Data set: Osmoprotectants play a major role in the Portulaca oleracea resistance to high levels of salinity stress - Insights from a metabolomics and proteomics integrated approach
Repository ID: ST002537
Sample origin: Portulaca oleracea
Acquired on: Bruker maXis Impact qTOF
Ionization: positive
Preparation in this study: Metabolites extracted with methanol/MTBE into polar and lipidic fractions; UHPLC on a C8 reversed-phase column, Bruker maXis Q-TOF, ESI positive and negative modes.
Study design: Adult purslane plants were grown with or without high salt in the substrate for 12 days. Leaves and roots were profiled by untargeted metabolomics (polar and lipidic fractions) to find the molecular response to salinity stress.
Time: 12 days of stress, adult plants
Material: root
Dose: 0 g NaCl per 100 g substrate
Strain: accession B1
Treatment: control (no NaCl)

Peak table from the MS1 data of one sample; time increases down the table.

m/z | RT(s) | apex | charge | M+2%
537.3 | 4 | 2.4e3 | - | -
531.4 | 4 | 2.1e3 | - | -
309.2 | 4 | 1.9e3 | - | -
285.2 | 4 | 1.7e3 | - | -
421.3 | 4 | 1.3e3 | - | -
581.4 | 5 | 2.3e3 | - | -
311.3 | 5 | 2.3e3 | - | -
385.2 | 5 | 2.2e3 | - | -
575.4 | 5 | 2.1e3 | - | -
619.4 | 5 | 2.0e3 | - | -
305.2 | 5 | 2.0e3 | - | -
487.4 | 5 | 1.8e3 | - | -
801.7 | 5 | 1.8e3 | - | -
329.2 | 5 | 1.7e3 | - | -
405.3 | 5 | 1.7e3 | - | -
953.5 | 5 | 1.7e3 | - | -
692.2 | 5 | 1.6e3 | - | -
384.2 | 5 | 1.6e3 | - | -
815.7 | 5 | 1.4e3 | - | -
415.3 | 5 | 1.4e3 | - | -
563.5 | 5 | 2.5e3 | - | -
577.5 | 5 | 2.2e3 | - | -
449.3 | 5 | 2.2e3 | - | -
291.2 | 5 | 2.0e3 | - | -
122.1 | 5 | 1.9e3 | - | -
381.3 | 5 | 1.9e3 | - | -
399.2 | 5 | 1.8e3 | - | -
241.1 | 5 | 1.6e3 | - | -
907.5 | 5 | 2.0e3 | - | -
239.2 | 5 | 1.9e3 | - | -
446.9 | 5 | 1.8e3 | - | -
193.1 | 5 | 1.6e3 | - | -
861.8 | 5 | 1.4e3 | - | -
211.1 | 5 | 1.2e3 | - | -
173.1 | 6 | 2.1e3 | - | -
424.9 | 6 | 1.9e3 | - | -
378.9 | 6 | 1.7e3 | - | -
237.1 | 6 | 1.4e3 | - | -
884.5 | 6 | 2.2e3 | - | -
670.9 | 7 | 1.8e3 | - | -
277.0 | 7 | 1.8e3 | - | -
930.8 | 7 | 1.5e3 | - | -
225.1 | 7 | 1.4e3 | - | -
175.0 | 8 | 2.3e3 | - | -
236.0 | 10 | 1.3e3 | - | -
119.1 | 12 | 2.0e3 | - | -
103.1 | 15 | 2.1e3 | - | -
220.0 | 17 | 1.7e3 | - | -
160.0 | 18 | 1.5e3 | - | -
177.0 | 19 | 2.0e3 | - | -
236.0 | 22 | 1.1e3 | - | -
186.0 | 24 | 1.2e3 | - | -
119.1 | 25 | 1.5e3 | - | -
220.0 | 25 | 1.5e3 | - | -
177.0 | 29 | 1.3e3 | - | -
119.1 | 38 | 1.4e3 | - | -
203.0 | 41 | 2.3e3 | - | -
160.0 | 41 | 2.3e3 | - | -
218.0 | 42 | 2.1e3 | - | -
175.1 | 44 | 2.3e3 | - | -
106.0 | 44 | 2.3e3 | - | -
107.0 | 44 | 2.1e3 | - | -
526.9 | 44 | 1.9e3 | - | -
84.0 | 44 | 1.7e3 | - | -
642.9 | 44 | 2.4e3 | - | -
401.9 | 44 | 2.3e3 | - | -
245.0 | 44 | 2.3e3 | - | -
441.0 | 44 | 2.2e3 | - | -
303.1 | 44 | 2.0e3 | - | -
105.0 | 44 | 2.0e3 | - | -
133.0 | 44 | 2.0e3 | - | -
333.0 | 44 | 1.6e3 | - | -
428.9 | 44 | 1.5e3 | - | -
430.9 | 44 | 1.3e3 | - | -
83.5 | 44 | 2.2e3 | - | -
119.1 | 44 | 2.0e3 | - | -
305.0 | 44 | 1.9e3 | - | -
443.0 | 44 | 1.9e3 | - | -
273.0 | 44 | 1.8e3 | - | -
96.0 | 44 | 1.8e3 | - | -
173.1 | 44 | 1.7e3 | - | -
268.9 | 44 | 1.7e3 | - | -
143.0 | 44 | 1.7e3 | - | -
524.9 | 44 | 1.6e3 | - | -
117.1 | 44 | 1.6e3 | - | -
184.0 | 44 | 1.4e3 | - | -
202.0 | 45 | 2.1e3 | - | -
123.0 | 45 | 2.1e3 | - | -
86.5 | 45 | 2.0e3 | - | -
169.1 | 45 | 1.8e3 | - | -
525.9 | 45 | 1.7e3 | - | -
410.9 | 45 | 1.7e3 | - | -
442.0 | 45 | 1.5e3 | - | -
292.0 | 45 | 2.0e3 | - | -
82.0 | 45 | 1.6e3 | - | -
96.5 | 45 | 1.6e3 | - | -
151.0 | 45 | 1.3e3 | - | -
413.9 | 46 | 1.4e3 | - | -
218.0 | 47 | 1.6e3 | - | -
177.0 | 47 | 2.2e3 | - | -
762.7 | 49 | 1.5e3 | - | -
678.7 | 50 | 2.2e3 | - | -
778.6 | 50 | 2.0e3 | - | -
594.7 | 50 | 1.9e3 | - | -
694.7 | 50 | 2.4e3 | - | -
626.7 | 50 | 1.3e3 | - | -
175.1 | 52 | 2.3e3 | - | -
518.2 | 52 | 1.6e3 | - | -
147.0 | 53 | 2.4e3 | - | -
119.1 | 53 | 1.7e3 | - | -
203.0 | 53 | 1.4e3 | - | -
286.1 | 54 | 1.5e3 | - | -
105.1 | 54 | 1.7e3 | - | -
106.0 | 55 | 2.3e3 | - | -
109.0 | 55 | 1.7e3 | - | -
343.1 | 55 | 1.5e3 | - | -
514.8 | 56 | 1.4e3 | - | -
243.0 | 56 | 1.3e3 | - | -
117.0 | 57 | 2.3e3 | - | -
103.1 | 57 | 2.0e3 | - | -
141.1 | 57 | 2.4e3 | - | -
445.8 | 57 | 1.8e3 | - | -
641.8 | 57 | 1.6e3 | - | -
543.8 | 58 | 1.9e3 | - | -
294.0 | 59 | 1.7e3 | - | -
331.9 | 59 | 1.2e3 | - | -
113.0 | 60 | 2.4e3 | - | -
85.0 | 60 | 1.9e3 | - | -
203.0 | 60 | 1.6e3 | - | -
222.0 | 60 | 1.4e3 | - | -
338.0 | 61 | 1.6e3 | - | -
324.0 | 61 | 1.5e3 | - | -
193.0 | 61 | 1.5e3 | - | -
180.1 | 61 | 2.3e3 | - | -
247.1 | 61 | 2.0e3 | - | -
203.0 | 62 | 1.7e3 | - | -
173.0 | 62 | 1.6e3 | - | -
149.0 | 63 | 1.8e3 | - | -
262.0 | 63 | 2.1e3 | - | -
204.1 | 63 | 1.7e3 | - | -
264.0 | 63 | 1.7e3 | - | -
170.1 | 65 | 2.2e3 | - | -
288.1 | 66 | 2.0e3 | - | -
360.1 | 66 | 1.7e3 | - | -
247.0 | 68 | 1.0e3 | - | -
117.1 | 70 | 2.0e3 | - | -
441.1 | 71 | 1.9e3 | - | -
119.1 | 71 | 1.7e3 | - | -
505.2 | 71 | 2.0e3 | - | -
576.1 | 71 | 1.9e3 | - | -
388.2 | 72 | 2.2e3 | - | -
523.2 | 72 | 2.0e3 | - | -
271.1 | 72 | 2.4e3 | - | -
136.1 | 73 | 1.7e3 | - | -
362.1 | 73 | 1.5e3 | - | -
142.0 | 77 | 1.5e3 | - | -
783.2 | 78 | 2.1e3 | - | -
441.1 | 79 | 1.4e3 | - | -
362.1 | 79 | 1.3e3 | - | -
276.0 | 80 | 2.2e3 | - | -
707.2 | 80 | 1.6e3 | - | -
739.2 | 81 | 1.8e3 | - | -
523.2 | 81 | 1.4e3 | - | -
397.0 | 81 | 1.3e3 | - | -
142.0 | 82 | 1.5e3 | - | -
136.1 | 82 | 1.8e3 | - | -
89.0 | 85 | 2.1e3 | - | -
119.1 | 86 | 1.3e3 | - | -
323.0 | 86 | 2.0e3 | - | -
293.0 | 87 | 1.4e3 | - | -
152.1 | 87 | 1.6e3 | - | -
149.0 | 88 | 1.5e3 | - | -
163.1 | 94 | 1.4e3 | - | -
265.1 | 96 | 1.5e3 | - | -
142.0 | 98 | 2.1e3 | - | -
203.0 | 98 | 1.5e3 | - | -
527.2 | 102 | 1.5e3 | - | -
522.2 | 102 | 1.9e3 | - | -
325.1 | 102 | 1.6e3 | - | -
159.0 | 102 | 1.2e3 | - | -
119.1 | 104 | 1.4e3 | - | -
159.0 | 108 | 1.5e3 | - | -
119.1 | 111 | 1.5e3 | - | -
203.0 | 116 | 1.5e3 | - | -
119.1 | 123 | 2.0e3 | - | -
225.1 | 128 | 1.1e3 | - | -
119.1 | 134 | 1.6e3 | - | -
142.0 | 141 | 1.8e3 | - | -
203.0 | 141 | 1.3e3 | - | -
225.1 | 148 | 1.2e3 | - | -
119.1 | 151 | 1.9e3 | - | -
292.0 | 153 | 1.6e3 | - | -
409.0 | 153 | 1.2e3 | - | -
439.0 | 154 | 2.2e3 | - | -
402.1 | 154 | 1.5e3 | - | -
149.0 | 155 | 1.7e3 | - | -
154.1 | 155 | 1.7e3 | - | -
225.1 | 160 | 1.3e3 | - | -
119.1 | 161 | 1.4e3 | - | -
431.0 | 164 | 1.9e3 | - | -
